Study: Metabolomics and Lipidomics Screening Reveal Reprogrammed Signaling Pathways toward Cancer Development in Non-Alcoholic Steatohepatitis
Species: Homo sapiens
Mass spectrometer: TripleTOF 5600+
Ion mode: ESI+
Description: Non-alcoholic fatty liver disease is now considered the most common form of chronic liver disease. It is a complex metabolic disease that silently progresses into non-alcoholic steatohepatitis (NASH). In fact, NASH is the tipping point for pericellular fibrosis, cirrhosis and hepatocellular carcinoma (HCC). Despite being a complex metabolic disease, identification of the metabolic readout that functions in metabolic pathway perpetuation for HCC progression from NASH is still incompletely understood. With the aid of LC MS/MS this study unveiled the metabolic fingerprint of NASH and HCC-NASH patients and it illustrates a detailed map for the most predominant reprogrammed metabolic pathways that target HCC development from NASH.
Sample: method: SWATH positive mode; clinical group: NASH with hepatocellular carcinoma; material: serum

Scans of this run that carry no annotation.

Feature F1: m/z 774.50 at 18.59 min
184.073 (79), 309.280 (20), 407.286 (20), 546.337 (20), 548.313 (33), 688.529 (44), 689.530 (30), 709.451 (23), 751.487 (19), 752.528 (68), 753.177 (24), 753.487 (39), 753.544 (25), 754.463 (42), 754.534 (23), 755.461 (29), 756.540 (100), 757.364 (20), 757.546 (37), 758.233 (28), 758.542 (43), 759.221 (55), 759.413 (26), 760.226 (47), 760.570 (25), 761.225 (31), 761.426 (21), 761.603 (20), 763.362 (24), 766.661 (25), 767.545 (40), 768.498 (39), 769.657 (21), 769.754 (21), 770.557 (27), 772.460 (19)

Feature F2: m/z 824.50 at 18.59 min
184.070 (22), 546.326 (24), 564.495 (12), 732.545 (25), 733.546 (21), 800.478 (8), 800.567 (9), 801.583 (13), 802.547 (10), 803.448 (9), 804.475 (9), 804.545 (12), 805.538 (12), 806.435 (13), 806.565 (100), 807.495 (9), 807.568 (44), 808.426 (12), 808.569 (22), 811.505 (17), 812.511 (17), 812.671 (10), 813.521 (10), 814.512 (18), 815.323 (9), 815.508 (14), 816.559 (11), 817.468 (10), 818.487 (18), 818.593 (10), 819.507 (13), 820.178 (10), 820.565 (12), 821.514 (16), 821.607 (9), 822.755 (9)

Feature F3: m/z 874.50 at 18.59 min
334.707 (14), 546.329 (57), 546.508 (20), 547.336 (20), 575.512 (15), 577.519 (24), 579.536 (31), 586.330 (19), 604.549 (16), 605.565 (24), 606.509 (16), 658.446 (21), 703.493 (15), 722.424 (21), 848.510 (15), 850.795 (17), 851.419 (26), 851.513 (30), 851.796 (24), 852.783 (23), 854.576 (18), 855.457 (21), 859.410 (14), 860.584 (26), 861.425 (17), 861.512 (46), 862.616 (100), 863.538 (33), 863.623 (72), 865.398 (17), 865.534 (22), 866.555 (33), 867.560 (18), 868.558 (15), 869.576 (18), 871.407 (15)

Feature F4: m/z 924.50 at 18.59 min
468.565 (26), 546.336 (100), 547.347 (45), 548.320 (37), 616.182 (36), 660.424 (28), 690.384 (39), 694.405 (25), 748.329 (26), 826.292 (28), 832.268 (31), 868.233 (33), 900.520 (27), 901.993 (38), 903.412 (24), 904.498 (35), 904.762 (27), 905.419 (22), 905.543 (34), 906.444 (38), 907.238 (27), 907.719 (24), 909.268 (27), 909.512 (48), 909.731 (24), 912.574 (35), 914.922 (30), 915.879 (22), 916.424 (46), 916.590 (24), 918.604 (84), 920.051 (22), 920.572 (55), 921.529 (22), 921.986 (37), 922.504 (25)

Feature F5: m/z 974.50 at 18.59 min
470.568 (26), 546.333 (100), 547.325 (39), 548.304 (41), 587.334 (26), 616.187 (31), 678.389 (38), 690.378 (25), 898.207 (36), 902.186 (36), 904.201 (25), 952.589 (33), 953.565 (37), 954.624 (43), 955.474 (26), 956.195 (39), 956.579 (28), 957.507 (50), 958.460 (26), 958.598 (52), 960.171 (48), 962.612 (28), 962.656 (39), 963.092 (30), 963.539 (37), 963.635 (73), 964.157 (26), 964.351 (30), 965.302 (30), 965.657 (30), 966.118 (30), 966.579 (37), 967.567 (37), 968.589 (50), 969.554 (60), 972.652 (86)

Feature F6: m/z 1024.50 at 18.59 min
530.363 (33), 531.348 (29), 544.297 (34), 546.326 (100), 546.365 (23), 547.331 (32), 548.315 (40), 586.327 (62), 716.369 (39), 854.242 (23), 962.123 (37), 972.110 (25), 974.128 (38), 1001.146 (25), 1002.648 (61), 1003.462 (66), 1004.608 (25), 1005.464 (25), 1006.636 (77), 1006.701 (66), 1007.568 (36), 1007.664 (46), 1009.107 (46), 1011.589 (30), 1012.097 (25), 1012.622 (38), 1015.739 (46), 1016.142 (46), 1016.712 (51), 1017.535 (51), 1017.606 (25), 1018.640 (39), 1019.627 (31), 1020.020 (46), 1020.827 (31), 1022.660 (31)

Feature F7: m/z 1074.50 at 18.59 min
546.330 (100), 547.340 (22), 548.322 (20), 586.319 (22), 980.065 (27), 988.141 (23), 1050.678 (28), 1050.765 (21), 1051.717 (24), 1052.635 (38), 1054.453 (21), 1054.630 (31), 1055.400 (26), 1055.611 (31), 1056.596 (24), 1057.560 (17), 1058.451 (17), 1058.630 (17), 1058.989 (21), 1059.677 (45), 1060.676 (17), 1061.513 (28), 1061.595 (52), 1061.835 (35), 1062.526 (17), 1063.559 (31), 1065.603 (17), 1065.801 (21), 1066.597 (24), 1067.506 (42), 1068.376 (23), 1068.555 (17), 1069.626 (19), 1069.786 (17), 1070.615 (17), 1071.581 (21)

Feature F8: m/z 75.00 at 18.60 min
53.001 (19), 53.038 (8), 54.011 (4), 55.054 (3), 56.050 (4), 58.027 (3), 59.050 (100), 60.050 (13), 60.082 (7), 61.028 (5), 61.040 (7), 65.040 (2), 67.989 (2), 69.045 (28), 70.066 (4), 72.042 (3), 72.081 (6), 73.063 (3)

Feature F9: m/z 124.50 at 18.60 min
55.053 (5), 58.066 (40), 59.049 (32), 59.073 (9), 61.066 (3), 65.039 (13), 69.070 (3), 71.049 (3), 72.081 (13), 73.065 (27), 77.039 (9), 79.055 (4), 81.069 (7), 86.061 (3), 89.061 (5), 91.056 (10), 92.051 (7), 93.065 (7), 94.065 (3), 95.051 (4), 100.075 (4), 102.088 (4), 105.069 (7), 106.069 (3), 107.079 (8), 108.081 (17), 109.067 (4), 111.086 (7), 114.094 (11), 115.065 (11), 117.062 (3), 118.087 (100), 119.088 (13), 120.083 (5), 121.031 (19), 122.096 (19)

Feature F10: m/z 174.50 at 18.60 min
59.050 (16), 73.065 (25), 77.040 (22), 93.068 (10), 102.093 (13), 105.034 (32), 105.068 (15), 107.049 (14), 107.074 (24), 112.897 (14), 115.056 (17), 117.060 (17), 128.061 (14), 130.061 (9), 131.072 (14), 133.068 (13), 133.103 (10), 135.043 (39), 135.100 (10), 136.048 (12), 147.110 (10), 149.025 (42), 150.027 (9), 152.067 (12), 152.144 (13), 155.111 (10), 158.095 (20), 158.154 (100), 160.111 (13), 162.117 (17), 163.073 (23), 164.079 (11), 164.106 (10), 166.088 (22), 169.081 (9), 172.108 (11)

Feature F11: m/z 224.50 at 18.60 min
57.069 (16), 73.065 (19), 77.039 (15), 79.051 (13), 91.052 (17), 93.067 (18), 119.083 (16), 121.063 (13), 129.066 (13), 135.115 (16), 141.000 (14), 145.100 (20), 149.021 (83), 155.072 (12), 159.066 (21), 163.076 (13), 165.052 (21), 173.082 (16), 177.053 (15), 177.122 (15), 186.119 (15), 201.153 (14), 205.158 (100), 206.162 (26), 207.166 (23), 208.167 (13), 209.165 (13), 210.158 (13), 214.250 (18), 215.150 (15), 217.106 (23), 217.168 (13), 219.179 (30), 220.181 (25), 221.184 (15), 222.120 (16)

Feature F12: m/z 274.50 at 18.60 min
57.068 (4), 95.084 (3), 112.893 (2), 119.084 (2), 121.029 (3), 133.098 (2), 135.118 (2), 147.119 (2), 149.023 (100), 150.025 (11), 151.111 (3), 161.097 (2), 161.129 (2), 201.047 (3), 205.086 (6), 221.119 (3), 251.199 (3), 253.213 (2), 256.301 (10), 257.185 (2), 266.227 (2), 270.279 (3), 270.312 (6)

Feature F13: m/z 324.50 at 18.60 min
81.069 (7), 91.055 (9), 95.085 (6), 105.033 (22), 112.894 (8), 119.085 (7), 131.085 (9), 133.099 (7), 145.104 (8), 147.079 (30), 157.101 (7), 163.076 (100), 164.081 (13), 199.169 (8), 263.241 (7), 277.219 (8), 279.233 (18), 283.177 (6), 285.218 (10), 291.250 (8), 295.232 (9), 297.241 (20), 298.248 (8), 301.142 (8), 302.141 (8), 303.234 (43), 304.241 (11), 304.302 (38), 305.297 (10), 307.246 (11), 309.223 (8), 311.279 (9), 313.240 (22), 315.240 (12), 317.212 (26), 321.133 (8)

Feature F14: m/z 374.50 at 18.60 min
60.081 (4), 85.029 (38), 95.085 (3), 105.034 (18), 112.896 (4), 130.050 (3), 144.104 (4), 147.077 (5), 149.024 (12), 163.076 (100), 164.079 (16), 239.237 (6), 257.074 (7), 267.001 (3), 271.158 (4), 303.234 (3), 317.260 (3), 333.268 (5), 335.285 (6), 341.182 (3), 341.271 (24), 342.271 (3), 343.158 (6), 349.293 (4), 351.247 (3), 351.303 (3), 352.326 (4), 353.195 (4), 354.338 (6), 355.070 (3), 357.280 (3), 359.194 (4), 365.137 (17), 365.287 (3), 366.142 (5), 367.227 (6)

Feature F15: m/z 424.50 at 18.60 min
85.028 (20), 239.238 (2), 279.231 (5), 341.270 (10), 342.274 (4), 400.342 (100), 401.346 (55), 402.348 (13), 403.281 (3), 403.345 (2), 407.267 (3), 408.285 (5), 409.288 (3), 410.299 (8), 411.289 (3), 412.327 (4), 413.268 (2), 413.340 (2), 421.234 (2)

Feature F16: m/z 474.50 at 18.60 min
147.065 (30), 184.072 (60), 221.082 (23), 279.230 (41), 292.296 (24), 341.017 (77), 359.202 (27), 417.301 (25), 419.314 (23), 427.312 (25), 429.091 (40), 430.087 (37), 431.090 (24), 443.281 (24), 445.125 (58), 445.330 (28), 446.127 (24), 446.324 (30), 450.352 (100), 451.288 (40), 451.360 (58), 455.234 (29), 457.283 (43), 459.269 (23), 461.183 (25), 461.319 (48), 462.145 (23), 463.331 (23), 464.311 (89), 465.254 (52), 465.332 (42), 466.263 (41), 467.273 (59), 469.224 (39), 471.331 (51), 472.331 (34)

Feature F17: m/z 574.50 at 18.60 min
104.107 (14), 133.086 (14), 489.323 (11), 512.419 (19), 527.251 (22), 550.375 (24), 550.623 (35), 551.362 (14), 551.633 (16), 553.312 (100), 554.319 (38), 555.324 (30), 556.443 (19), 559.220 (11), 559.376 (46), 559.470 (24), 560.307 (41), 560.381 (12), 561.316 (35), 561.490 (18), 562.324 (26), 562.482 (12), 563.339 (17), 564.338 (11), 564.434 (16), 565.327 (17), 565.424 (15), 567.139 (24), 568.292 (10), 569.132 (13), 569.418 (18), 570.342 (36), 571.339 (38), 572.364 (23)

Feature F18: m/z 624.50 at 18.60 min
133.085 (6), 221.083 (7), 266.997 (4), 281.052 (5), 341.305 (5), 355.070 (23), 356.071 (8), 546.327 (13), 548.311 (6), 556.441 (8), 600.447 (5), 601.339 (5), 603.413 (13), 603.524 (5), 604.372 (5), 605.092 (5), 605.350 (8), 607.362 (6), 609.332 (5), 610.185 (40), 610.449 (4), 611.183 (23), 612.179 (19), 613.192 (9), 613.405 (5), 614.183 (6), 615.435 (9), 616.178 (38), 617.178 (15), 618.343 (4), 618.453 (5), 619.388 (9), 620.431 (100), 621.351 (6), 621.433 (38), 622.431 (18)

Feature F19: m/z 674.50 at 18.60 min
133.084 (15), 221.084 (11), 341.019 (19), 355.071 (18), 381.109 (14), 429.086 (21), 546.333 (23), 548.309 (17), 577.372 (19), 599.246 (11), 600.472 (50), 616.181 (50), 617.171 (18), 647.433 (16), 648.434 (12), 651.284 (15), 651.379 (14), 652.389 (14), 653.442 (15), 654.135 (14), 654.471 (14), 655.322 (32), 656.326 (21), 657.373 (13), 658.383 (39), 659.381 (23), 660.408 (14), 661.329 (13), 661.407 (14), 662.407 (20), 663.415 (32), 664.460 (100), 665.381 (12), 665.459 (61), 666.462 (14), 668.439 (12)

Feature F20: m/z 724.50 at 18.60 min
184.073 (74), 185.076 (4), 365.139 (5), 381.110 (6), 546.339 (5), 621.408 (8), 644.499 (10), 645.503 (7), 682.460 (9), 683.469 (5), 691.459 (6), 692.464 (6), 701.178 (6), 703.579 (100), 704.459 (5), 704.575 (45), 705.594 (13), 706.402 (6), 706.524 (7), 707.349 (5), 708.490 (27), 709.462 (20), 710.442 (4), 711.465 (5), 712.515 (6), 715.346 (5), 718.575 (5), 719.421 (5), 720.543 (4), 721.410 (5), 721.508 (6)

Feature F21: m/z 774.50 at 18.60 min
184.073 (57), 546.327 (34), 688.514 (24), 709.420 (16), 751.427 (19), 751.463 (18), 752.509 (50), 753.246 (18), 753.454 (28), 754.310 (16), 754.548 (24), 755.147 (14), 755.497 (21), 756.545 (100), 757.546 (32), 758.202 (23), 758.248 (17), 758.544 (20), 759.224 (31), 759.387 (22), 760.221 (20), 760.557 (25), 761.392 (26), 762.394 (19), 763.343 (14), 766.463 (34), 767.415 (15), 767.547 (32), 768.479 (25), 768.554 (21), 769.500 (17), 769.575 (15), 770.563 (17), 771.441 (14)

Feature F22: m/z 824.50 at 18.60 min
184.074 (25), 355.072 (9), 546.336 (23), 548.322 (16), 610.642 (9), 732.540 (13), 800.424 (9), 801.463 (13), 801.588 (13), 802.474 (8), 804.441 (12), 804.578 (22), 805.427 (12), 805.526 (14), 806.569 (100), 807.581 (55), 808.579 (13), 810.452 (11), 811.523 (23), 812.518 (14), 812.628 (9), 815.286 (10), 815.540 (13), 816.586 (18), 817.475 (21), 818.501 (20), 818.594 (9), 819.497 (12), 820.545 (15), 821.515 (21), 822.557 (9)

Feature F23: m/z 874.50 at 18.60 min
484.549 (13), 530.344 (18), 546.342 (42), 548.323 (16), 577.530 (13), 586.520 (13), 616.175 (15), 618.448 (14), 676.412 (15), 715.462 (14), 736.386 (13), 742.507 (13), 803.538 (13), 829.526 (13), 851.481 (16), 851.538 (20), 852.670 (22), 854.690 (15), 854.884 (17), 855.109 (13), 861.481 (17), 861.530 (16), 862.482 (14), 862.620 (100), 863.477 (28), 863.637 (46), 864.632 (17), 864.695 (17), 865.535 (22), 867.554 (29), 868.536 (13), 871.375 (17), 871.587 (15), 872.376 (15), 872.530 (21)

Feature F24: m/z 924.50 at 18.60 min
546.333 (51), 548.316 (40), 616.165 (49), 627.527 (33), 694.373 (33), 732.355 (24), 750.349 (32), 810.294 (29), 812.294 (32), 830.257 (32), 838.229 (56), 901.530 (36), 902.571 (53), 904.296 (27), 904.590 (24), 904.849 (38), 905.523 (35), 907.532 (27), 907.679 (27), 909.999 (40), 910.559 (31), 911.634 (28), 912.573 (32), 913.037 (27), 914.465 (49), 914.590 (26), 915.447 (24), 916.602 (32), 918.599 (100), 919.087 (31), 919.215 (32), 919.582 (26), 920.570 (69), 921.971 (48), 922.048 (25), 922.994 (43)

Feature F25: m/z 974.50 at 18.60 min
546.324 (94), 548.321 (56), 586.319 (28), 616.180 (32), 658.422 (30), 692.360 (23), 694.374 (38), 770.342 (29), 860.204 (24), 900.202 (31), 926.161 (42), 945.567 (32), 950.624 (29), 951.503 (43), 952.528 (45), 953.311 (25), 954.320 (25), 954.586 (36), 957.551 (36), 958.156 (54), 960.140 (54), 962.170 (29), 962.630 (100), 963.515 (36), 963.598 (29), 963.652 (49), 964.142 (40), 964.319 (38), 964.643 (22), 965.557 (22), 966.544 (22), 968.541 (33), 969.197 (33), 971.554 (22)

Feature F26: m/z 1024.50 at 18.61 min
531.346 (40), 546.334 (100), 570.365 (28), 586.324 (33), 616.185 (27), 806.424 (26), 1001.050 (33), 1002.783 (28), 1003.369 (25), 1003.708 (33), 1004.085 (28), 1005.385 (39), 1005.623 (49), 1006.566 (25), 1006.656 (84), 1007.659 (68), 1008.513 (29), 1010.172 (37), 1010.579 (41), 1013.585 (33), 1015.746 (57), 1016.730 (31), 1017.563 (33), 1017.766 (31), 1020.439 (56), 1020.638 (42), 1020.868 (31), 1021.590 (41), 1022.477 (53)

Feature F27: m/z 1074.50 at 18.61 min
530.352 (26), 546.325 (100), 547.333 (48), 548.317 (61), 940.190 (42), 956.149 (33), 1050.685 (27), 1051.062 (29), 1051.662 (25), 1052.340 (25), 1052.494 (52), 1052.633 (59), 1053.033 (52), 1053.572 (29), 1053.669 (25), 1054.702 (79), 1055.151 (30), 1055.632 (45), 1056.673 (30), 1057.780 (34), 1058.093 (49), 1059.565 (50), 1060.547 (49), 1060.952 (37), 1061.412 (39), 1061.556 (47), 1061.857 (42), 1062.675 (54), 1063.396 (64), 1063.699 (30), 1065.520 (37), 1067.526 (30), 1068.606 (40), 1069.470 (25), 1070.430 (25), 1071.637 (28)

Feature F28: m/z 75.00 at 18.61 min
50.016 (2), 51.023 (2), 53.003 (11), 53.038 (4), 56.052 (2), 57.061 (3), 58.030 (2), 58.065 (4), 58.871 (4), 58.993 (3), 59.050 (100), 60.048 (10), 60.082 (4), 61.034 (7), 63.998 (2), 65.038 (5), 69.044 (19), 70.065 (3), 73.064 (2)

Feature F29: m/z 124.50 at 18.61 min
51.021 (4), 53.039 (4), 55.054 (4), 56.050 (4), 58.065 (62), 59.048 (36), 59.072 (12), 63.029 (4), 65.039 (15), 66.038 (4), 67.052 (11), 69.071 (4), 72.083 (16), 73.066 (19), 77.037 (13), 79.054 (6), 80.047 (7), 81.068 (9), 86.064 (4), 91.055 (7), 93.054 (6), 94.061 (5), 100.073 (4), 106.067 (4), 107.072 (6), 108.082 (13), 109.010 (6), 109.054 (5), 114.092 (9), 115.053 (6), 117.065 (4), 118.086 (100), 119.095 (6), 120.081 (7), 121.029 (15), 122.096 (20)

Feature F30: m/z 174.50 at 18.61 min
57.069 (11), 59.049 (15), 67.056 (11), 73.064 (14), 77.038 (28), 81.073 (11), 91.053 (13), 93.070 (15), 102.091 (14), 105.031 (34), 107.046 (12), 115.052 (14), 117.055 (15), 119.047 (12), 120.078 (10), 129.066 (22), 133.063 (19), 135.043 (36), 135.104 (15), 141.060 (11), 143.074 (13), 149.023 (64), 152.141 (11), 153.130 (15), 157.084 (12), 158.096 (24), 158.154 (100), 159.157 (15), 160.092 (12), 161.096 (11), 162.113 (19), 163.037 (14), 163.073 (16), 163.121 (17), 170.101 (22), 171.100 (12)

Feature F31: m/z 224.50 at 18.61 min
57.068 (12), 69.069 (15), 73.064 (21), 77.038 (15), 91.051 (16), 93.068 (16), 95.084 (15), 105.070 (16), 109.100 (15), 121.026 (26), 121.099 (14), 129.067 (17), 133.100 (15), 141.000 (15), 145.100 (13), 149.022 (100), 159.068 (31), 162.098 (16), 163.069 (20), 165.057 (23), 173.079 (17), 177.056 (25), 189.161 (15), 191.089 (12), 193.159 (24), 195.122 (15), 203.144 (13), 204.141 (13), 205.157 (94), 206.163 (32), 211.171 (20), 214.092 (15), 217.108 (21), 219.173 (32), 220.182 (32), 222.111 (29)

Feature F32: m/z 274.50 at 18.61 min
57.070 (3), 121.031 (2), 133.099 (2), 147.116 (2), 149.023 (100), 150.028 (11), 151.112 (2), 161.096 (3), 201.045 (3), 205.085 (6), 221.116 (2), 253.217 (4), 256.300 (9), 257.212 (3), 257.300 (2), 259.206 (3), 263.237 (2), 270.281 (2), 270.317 (5)

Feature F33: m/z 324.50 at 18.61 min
91.054 (12), 105.033 (30), 111.117 (7), 112.896 (15), 114.891 (7), 117.071 (9), 119.087 (8), 129.067 (8), 131.086 (14), 133.100 (10), 141.087 (8), 145.100 (10), 147.081 (32), 151.107 (8), 157.101 (9), 163.076 (100), 164.080 (20), 167.088 (8), 183.104 (7), 279.235 (15), 285.220 (11), 291.255 (11), 295.228 (10), 297.243 (11), 303.232 (39), 304.238 (9), 304.300 (42), 305.222 (8), 305.301 (11), 307.238 (12), 311.260 (9), 312.326 (10), 314.344 (9), 317.117 (8), 317.204 (15), 321.241 (10)

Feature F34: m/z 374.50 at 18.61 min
85.029 (31), 105.033 (14), 129.063 (3), 144.102 (4), 147.077 (3), 149.022 (11), 163.075 (100), 164.078 (18), 165.084 (3), 227.125 (4), 239.236 (6), 257.073 (10), 271.155 (6), 279.160 (3), 303.228 (3), 329.237 (3), 335.293 (5), 341.099 (4), 341.265 (23), 342.273 (4), 343.155 (8), 347.261 (3), 351.196 (3), 351.250 (3), 353.264 (3), 354.336 (3), 355.077 (3), 355.287 (3), 356.280 (3), 361.228 (3), 363.247 (3), 365.136 (21), 365.278 (4), 366.143 (5), 367.224 (5), 372.349 (3)

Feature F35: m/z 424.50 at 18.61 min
60.079 (2), 85.027 (18), 239.239 (2), 271.156 (2), 279.230 (4), 315.175 (3), 341.267 (9), 342.270 (3), 383.285 (3), 400.340 (100), 401.345 (55), 402.347 (13), 403.338 (2), 407.269 (3), 408.283 (6), 409.195 (2), 409.287 (5), 410.301 (11), 411.303 (3), 412.329 (2), 421.232 (4)

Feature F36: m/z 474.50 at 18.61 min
104.106 (21), 112.894 (21), 133.085 (22), 147.066 (39), 184.073 (81), 221.083 (26), 227.198 (28), 279.227 (42), 341.017 (73), 359.208 (20), 417.295 (27), 429.088 (65), 431.350 (22), 445.119 (75), 445.326 (27), 446.120 (23), 447.120 (27), 449.335 (26), 450.355 (77), 451.288 (44), 451.353 (51), 452.366 (20), 453.337 (23), 455.223 (23), 461.326 (35), 463.345 (26), 464.314 (81), 465.263 (61), 465.323 (53), 466.263 (21), 466.345 (21), 467.274 (40), 468.299 (20), 469.218 (24), 471.330 (100), 472.335 (23)

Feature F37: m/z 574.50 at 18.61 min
104.108 (18), 133.086 (20), 501.243 (15), 511.287 (17), 512.423 (20), 523.437 (22), 527.257 (24), 550.371 (38), 550.634 (38), 551.635 (25), 553.316 (100), 554.326 (53), 554.423 (15), 555.336 (27), 556.440 (17), 557.326 (14), 557.446 (14), 559.389 (41), 559.466 (28), 560.312 (67), 560.407 (16), 561.317 (39), 562.327 (29), 563.225 (15), 563.317 (19), 564.354 (17), 564.443 (25), 565.348 (31), 566.318 (19), 567.147 (26), 567.295 (22), 569.328 (21), 570.357 (29), 571.336 (61), 572.353 (27)

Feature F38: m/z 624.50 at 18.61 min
133.088 (6), 221.085 (8), 277.216 (5), 281.052 (6), 341.306 (8), 355.070 (31), 356.074 (14), 357.068 (7), 546.331 (11), 556.446 (9), 602.349 (10), 603.407 (7), 604.341 (6), 604.414 (9), 605.338 (6), 606.461 (6), 607.234 (6), 610.182 (49), 611.181 (34), 611.320 (6), 612.181 (22), 612.399 (7), 613.185 (11), 614.181 (7), 615.173 (6), 615.445 (13), 616.174 (35), 616.445 (6), 617.179 (15), 617.455 (6), 618.173 (6), 618.461 (6), 619.387 (15), 620.433 (100), 621.431 (45), 622.448 (17)

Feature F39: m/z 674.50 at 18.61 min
341.017 (19), 381.118 (14), 429.086 (22), 543.179 (13), 546.326 (14), 547.326 (14), 548.328 (12), 577.361 (16), 600.465 (26), 601.471 (17), 616.175 (47), 617.185 (19), 618.176 (12), 621.387 (14), 651.253 (18), 651.425 (12), 652.412 (15), 655.323 (42), 656.320 (33), 657.340 (27), 658.378 (34), 659.387 (27), 661.400 (14), 663.436 (29), 664.153 (12), 664.463 (100), 665.403 (25), 665.466 (42), 666.458 (23), 667.446 (12), 668.433 (15), 669.378 (18), 672.459 (15)

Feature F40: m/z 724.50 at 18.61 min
184.072 (59), 185.075 (6), 307.267 (6), 365.132 (8), 381.113 (17), 467.374 (4), 483.363 (7), 586.318 (5), 621.402 (9), 644.493 (18), 645.490 (9), 646.499 (5), 665.416 (8), 685.569 (5), 693.434 (4), 701.415 (5), 702.446 (9), 703.581 (100), 704.575 (54), 705.577 (16), 706.344 (5), 707.395 (6), 708.491 (23), 709.466 (4), 709.516 (8), 710.442 (7), 711.369 (5), 712.461 (12), 716.443 (5), 718.579 (5), 719.421 (5), 720.497 (6), 720.546 (5)
